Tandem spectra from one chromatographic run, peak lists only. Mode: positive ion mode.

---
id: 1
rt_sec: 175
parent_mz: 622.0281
ms2:
- [175.0823, 37]
- [186.9617, 38]
- [269.9470, 67]
- [270.9428, 41]
- [285.0391, 51]
- [317.0655, 999]
- [317.1138, 45]
- [318.0703, 40]
- [351.9607, 44]
- [369.2234, 44]
- [375.1631, 53]
- [413.9821, 49]
- [435.1983, 38]
- [479.1210, 93]
- [558.0252, 43]
- [620.3404, 44]
- [620.3693, 40]
- [622.0304, 883]

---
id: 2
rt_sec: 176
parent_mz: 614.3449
ms2:
- [97.0271, 22]
- [127.0412, 19]
- [172.1139, 19]
- [185.0972, 17]
- [187.0776, 22]
- [200.0998, 17]
- [233.9357, 17]
- [274.0464, 42]
- [317.0645, 548]
- [318.0685, 105]
- [429.2518, 23]
- [480.1230, 18]
- [532.2524, 21]
- [582.6571, 20]
- [594.3802, 21]
- [611.9944, 24]
- [612.3253, 41]
- [614.3443, 999]

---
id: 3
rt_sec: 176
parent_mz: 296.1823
ms2:
- [89.0623, 498]
- [109.1047, 290]
- [133.0836, 999]
- [134.0924, 382]
- [155.0963, 48]
- [169.0741, 249]
- [177.1143, 805]
- [187.0650, 228]
- [199.1231, 259]
- [239.1315, 262]
- [249.1893, 228]
- [251.1826, 508]
- [272.9179, 205]
- [275.2637, 194]

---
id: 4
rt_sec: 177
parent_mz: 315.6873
ms2:
- [75.0410, 544]
- [80.0552, 827]
- [89.0617, 496]
- [123.0790, 407]
- [133.0858, 999]
- [134.0835, 586]
- [166.0928, 558]
- [171.0412, 469]
- [177.1111, 614]
- [207.1043, 606]
- [233.0643, 806]
- [239.1451, 524]
- [251.0818, 455]
- [262.1708, 400]
- [281.1726, 579]
- [293.1403, 544]
- [296.1980, 372]
- [309.1941, 413]

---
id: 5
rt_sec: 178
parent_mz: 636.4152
ms2:
- [84.0853, 106]
- [129.1005, 92]
- [166.0827, 89]
- [187.1058, 129]
- [250.1265, 101]
- [282.1304, 121]
- [317.0963, 119]
- [340.1702, 114]
- [512.1662, 91]
- [556.2911, 86]
- [574.6311, 100]
- [591.3639, 164]
- [630.8057, 114]
- [633.1592, 102]
- [634.3321, 95]
- [634.3798, 91]
- [634.8140, 89]
- [636.4212, 999]

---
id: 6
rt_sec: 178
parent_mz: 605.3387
ms2:
- [102.0568, 253]
- [129.1045, 244]
- [133.0844, 605]
- [171.1096, 221]
- [175.0972, 226]
- [216.1389, 214]
- [229.1182, 249]
- [229.1525, 263]
- [235.0945, 236]
- [323.1726, 377]
- [339.8982, 212]
- [343.1889, 212]
- [397.2491, 236]
- [432.2964, 212]
- [519.2031, 209]
- [556.2034, 244]
- [591.3712, 883]
- [605.3470, 999]

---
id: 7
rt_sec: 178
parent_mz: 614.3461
ms2:
- [136.1204, 275]
- [166.1274, 255]
- [219.1497, 264]
- [223.1427, 250]
- [227.1819, 338]
- [304.1326, 258]
- [317.0591, 562]
- [397.1349, 244]
- [547.7771, 341]
- [548.4151, 318]
- [549.4249, 335]
- [556.2797, 323]
- [560.3383, 278]
- [566.4266, 718]
- [567.4310, 403]
- [575.7563, 289]
- [580.4673, 272]
- [614.3389, 999]

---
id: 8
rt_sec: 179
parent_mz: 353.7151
ms2:
- [89.0613, 999]
- [98.0598, 350]
- [117.0886, 321]
- [121.0377, 368]
- [133.0892, 580]
- [142.0876, 454]
- [153.0442, 353]
- [160.1033, 469]
- [163.0831, 278]
- [188.1139, 292]
- [225.0192, 263]
- [248.1488, 797]
- [264.1773, 415]
- [265.1816, 350]
- [287.1677, 375]
- [292.1820, 418]
- [336.2116, 375]
- [352.1987, 404]

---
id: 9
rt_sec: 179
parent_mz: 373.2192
ms2:
- [133.0832, 186]
- [220.1509, 207]
- [239.0849, 225]
- [261.1307, 325]
- [279.1718, 239]
- [302.2090, 186]
- [303.1989, 265]
- [305.1604, 354]
- [311.6905, 220]
- [329.1538, 194]
- [335.1420, 191]
- [336.1949, 435]
- [337.2147, 220]
- [350.6695, 412]
- [353.7151, 254]
- [354.2365, 218]
- [364.7113, 999]
- [366.2006, 338]

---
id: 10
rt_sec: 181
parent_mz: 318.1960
ms2:
- [87.0410, 116]
- [89.0595, 999]
- [90.0637, 127]
- [124.0848, 156]
- [133.0860, 904]
- [146.0967, 300]
- [175.0939, 116]
- [177.1107, 486]
- [199.1343, 122]
- [221.1403, 152]
- [229.1460, 205]
- [235.1323, 126]
- [255.1685, 130]
- [265.1627, 172]
- [275.9728, 107]
- [296.0297, 122]
- [299.0573, 164]
- [318.1946, 150]

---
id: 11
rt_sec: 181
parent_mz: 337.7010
ms2:
- [87.0428, 339]
- [89.0620, 999]
- [133.0894, 645]
- [134.0827, 313]
- [144.0761, 608]
- [166.0912, 380]
- [177.1173, 383]
- [188.1021, 774]
- [193.0642, 354]
- [209.0767, 288]
- [210.1096, 394]
- [251.0131, 277]
- [280.1496, 387]
- [296.0346, 354]
- [304.1674, 324]
- [319.1122, 531]
- [322.2023, 409]
- [329.1879, 700]

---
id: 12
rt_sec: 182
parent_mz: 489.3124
ms2:
- [133.0841, 68]
- [147.0846, 74]
- [173.0851, 63]
- [228.0376, 79]
- [228.1317, 145]
- [230.0875, 58]
- [246.1087, 66]
- [247.0933, 58]
- [283.0918, 46]
- [284.1822, 999]
- [285.1835, 107]
- [288.1859, 46]
- [392.7497, 43]
- [415.2305, 50]
- [418.7539, 58]
- [443.2944, 44]
- [486.7494, 51]
- [487.3070, 61]

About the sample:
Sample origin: Homo sapiens
MS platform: maXis
Preparation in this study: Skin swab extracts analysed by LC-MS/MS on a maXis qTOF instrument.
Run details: material: skin swab extract
Study: skin swabs
Keywords: skin swabs, lesions
Accession: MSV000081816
